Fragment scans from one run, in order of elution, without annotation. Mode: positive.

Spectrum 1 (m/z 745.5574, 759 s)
184.073 0.12
185.077 0.05
231.061 0.02
239.055 0.03
241.070 0.04
257.060 0.04
445.182 0.02
504.347 0.02
583.892 0.02
603.537 0.07
633.435 0.12
634.438 0.06
743.529 0.03
745.556 1.00

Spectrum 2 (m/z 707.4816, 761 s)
287.244 0.08
310.930 0.07
335.217 0.10
336.233 0.07
345.276 0.08
509.013 0.07
591.418 0.11
639.496 1.00
640.501 0.46
641.307 0.07
641.473 0.07
646.624 0.07
703.560 0.07
705.560 0.08

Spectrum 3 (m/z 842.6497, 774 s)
158.967 0.08
184.077 0.08
185.089 0.07
226.949 0.19
319.114 0.06
337.142 0.07
380.221 0.06
411.154 0.06
636.982 0.06
639.479 0.06
672.579 0.06
839.632 0.06
840.624 0.08
842.647 1.00

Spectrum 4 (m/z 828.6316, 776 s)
184.070 0.08
193.111 0.07
267.154 0.09
280.149 0.07
304.239 0.08
322.131 0.08
387.199 0.07
391.283 0.28
392.279 0.09
480.328 0.09
575.436 0.11
699.477 0.08
757.546 0.08
828.633 1.00

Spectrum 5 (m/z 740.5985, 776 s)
151.074 0.15
152.078 0.09
179.069 0.09
184.076 0.23
197.078 0.11
221.049 0.34
223.067 0.10
239.055 0.40
241.069 1.00
257.068 0.27
259.085 0.16
259.238 0.17
401.146 0.08
593.437 0.08

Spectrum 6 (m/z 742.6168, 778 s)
184.072 0.33
195.063 0.14
221.045 0.19
223.064 0.12
239.054 0.18
241.068 1.00
242.070 0.14
259.083 0.11
260.090 0.12
371.203 0.16
603.526 0.18
613.476 0.11
633.433 0.14
681.480 0.14

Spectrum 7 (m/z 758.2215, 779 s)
167.055 0.45
184.073 0.76
225.042 0.28
239.096 0.35
281.051 0.35
299.063 1.00
300.060 0.28
341.023 0.17
355.069 0.47
359.027 0.59
360.028 0.26
415.037 0.44
429.086 0.33
503.107 0.21

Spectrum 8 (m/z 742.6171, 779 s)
169.047 0.11
184.074 0.37
195.062 0.09
197.078 0.21
213.072 0.07
221.042 0.10
223.058 0.10
239.058 0.14
241.071 1.00
257.062 0.07
258.065 0.06
259.077 0.15
372.212 0.07
603.535 0.13

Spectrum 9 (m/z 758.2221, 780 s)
167.055 0.31
184.073 0.79
225.043 0.18
239.096 0.27
281.052 0.27
299.061 1.00
300.060 0.26
341.019 0.17
355.070 0.37
359.029 0.49
415.037 0.43
429.089 0.36
503.110 0.25
504.106 0.17

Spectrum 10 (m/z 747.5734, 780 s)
184.072 0.09
196.069 0.01
198.082 0.01
224.063 0.01
241.071 0.04
242.073 0.03
603.541 0.02
604.529 0.01
633.432 0.02
635.451 0.07
636.461 0.02
709.379 0.01
745.551 0.17
747.573 1.00

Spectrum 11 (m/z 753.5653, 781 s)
119.085 0.15
146.980 0.54
167.054 0.21
225.041 0.21
281.051 0.25
299.058 0.25
361.273 1.00
362.272 0.25
415.035 0.24
429.086 0.39
503.133 0.19
551.517 0.17
573.485 0.26
697.473 0.36

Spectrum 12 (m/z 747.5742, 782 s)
83.088 0.01
164.010 0.01
184.074 0.12
242.078 0.03
505.310 0.01
523.330 0.02
604.546 0.02
633.433 0.02
634.438 0.02
635.448 0.08
636.459 0.03
744.534 0.01
745.549 0.18
747.573 1.00

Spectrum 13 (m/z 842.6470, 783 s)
95.049 0.05
158.976 0.07
162.142 0.05
235.070 0.05
247.155 0.06
297.098 0.05
336.149 0.11
375.147 0.06
401.148 0.06
680.609 0.05
760.984 0.06
840.609 0.14
840.644 0.17
842.648 1.00

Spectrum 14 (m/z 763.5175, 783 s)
101.072 0.13
184.073 1.00
185.076 0.10
239.099 0.07
299.062 0.12
300.063 0.13
301.056 0.08
355.070 0.06
359.028 0.10
360.026 0.07
361.026 0.06
416.039 0.07
760.592 0.06
761.586 0.09

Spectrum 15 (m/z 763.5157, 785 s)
101.071 0.31
164.006 0.06
167.056 0.08
184.073 1.00
185.077 0.06
241.089 0.08
299.061 0.13
301.060 0.10
356.067 0.05
357.061 0.06
417.029 0.08
431.083 0.05
760.586 0.06
761.588 0.09

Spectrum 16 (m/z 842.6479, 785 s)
146.982 0.15
179.125 0.06
182.123 0.10
182.186 0.06
184.076 0.07
337.153 0.08
639.597 0.07
723.483 0.13
770.571 0.06
782.570 0.08
783.585 0.08
832.552 0.06
840.643 0.26
842.648 1.00

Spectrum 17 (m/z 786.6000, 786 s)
124.087 0.24
125.080 0.02
146.981 0.05
184.073 1.00
185.075 0.07
599.499 0.02
723.496 0.02
724.503 0.03
782.554 0.02
783.568 0.04
786.599 0.11

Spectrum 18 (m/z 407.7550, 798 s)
124.995 0.18
163.014 0.29
271.830 0.17
273.989 0.19
310.811 0.16
318.789 0.17
329.175 0.26
330.813 0.20
335.162 0.44
337.188 0.31
337.796 0.17
353.197 0.31
355.192 1.00
356.189 0.33

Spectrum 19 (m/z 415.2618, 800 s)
125.001 0.30
184.073 0.42
240.099 0.66
256.005 0.29
294.157 0.33
308.154 0.32
311.172 0.67
315.990 0.33
326.004 0.30
327.157 0.79
329.176 0.70
347.187 1.00
365.203 0.74
415.265 0.42

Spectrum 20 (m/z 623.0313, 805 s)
299.140 0.08
333.956 0.12
393.978 0.13
395.968 0.10
413.978 0.10
415.970 0.13
455.236 0.09
455.985 0.15
475.997 0.19
477.992 0.15
540.005 1.00
541.004 0.09
558.020 0.41
623.034 0.73

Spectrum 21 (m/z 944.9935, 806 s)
166.993 0.27
246.864 0.19
488.072 0.19
603.536 0.21
606.760 0.19
705.478 0.25
773.128 0.19
815.488 0.22
816.462 0.19
841.907 0.23
855.441 0.31
891.248 0.21
926.987 0.24
944.989 1.00

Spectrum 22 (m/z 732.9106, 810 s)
110.073 0.16
120.079 0.20
159.076 0.18
184.071 0.87
187.107 0.26
227.113 0.15
286.180 0.16
312.190 0.20
494.269 0.57
544.330 0.15
632.357 0.22
726.699 0.17
730.396 0.17
732.906 1.00

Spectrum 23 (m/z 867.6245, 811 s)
120.080 0.29
169.096 0.24
187.105 0.09
231.114 0.08
286.174 1.00
287.180 0.21
362.092 0.12
363.095 0.08
387.222 0.08
513.759 0.08
707.402 0.10
828.636 0.09
850.808 0.10
863.435 0.16

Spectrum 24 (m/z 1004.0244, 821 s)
110.100 0.08
283.138 0.06
307.067 0.07
475.361 0.09
593.880 0.07
622.834 0.08
749.893 0.08
780.028 0.08
922.015 0.14
939.424 0.08
943.995 1.00
944.983 0.06
946.001 0.11
991.702 0.08

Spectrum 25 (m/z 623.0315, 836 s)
331.949 0.14
393.968 0.31
413.981 0.19
415.971 0.19
455.985 0.35
457.976 0.10
475.997 0.09
477.995 0.23
478.995 0.12
540.004 0.92
541.010 0.17
558.018 0.31
559.012 0.10
623.035 1.00

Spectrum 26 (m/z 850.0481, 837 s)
169.946 0.07
340.941 0.06
427.077 0.06
684.573 0.09
693.567 0.06
694.694 0.07
699.319 0.07
705.981 0.07
719.495 0.05
808.001 1.00
808.624 0.07
809.001 0.10
809.999 0.11
847.930 0.05

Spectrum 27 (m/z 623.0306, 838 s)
290.927 0.15
331.953 0.18
351.960 0.13
393.967 0.15
411.980 0.10
413.972 0.10
415.972 0.11
455.982 0.15
475.999 0.10
477.993 0.28
540.004 0.72
541.010 0.13
558.013 0.37
623.030 1.00

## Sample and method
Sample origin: Homo sapiens
Mass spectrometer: maXis
Run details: method: Bruker maXis Impact II, C18 reversed-phase LC-MS/MS; extract: ethyl acetate and methanol; material: sputum; clinical group: cystic fibrosis
Title: Longitudinal CF Sputum Samples
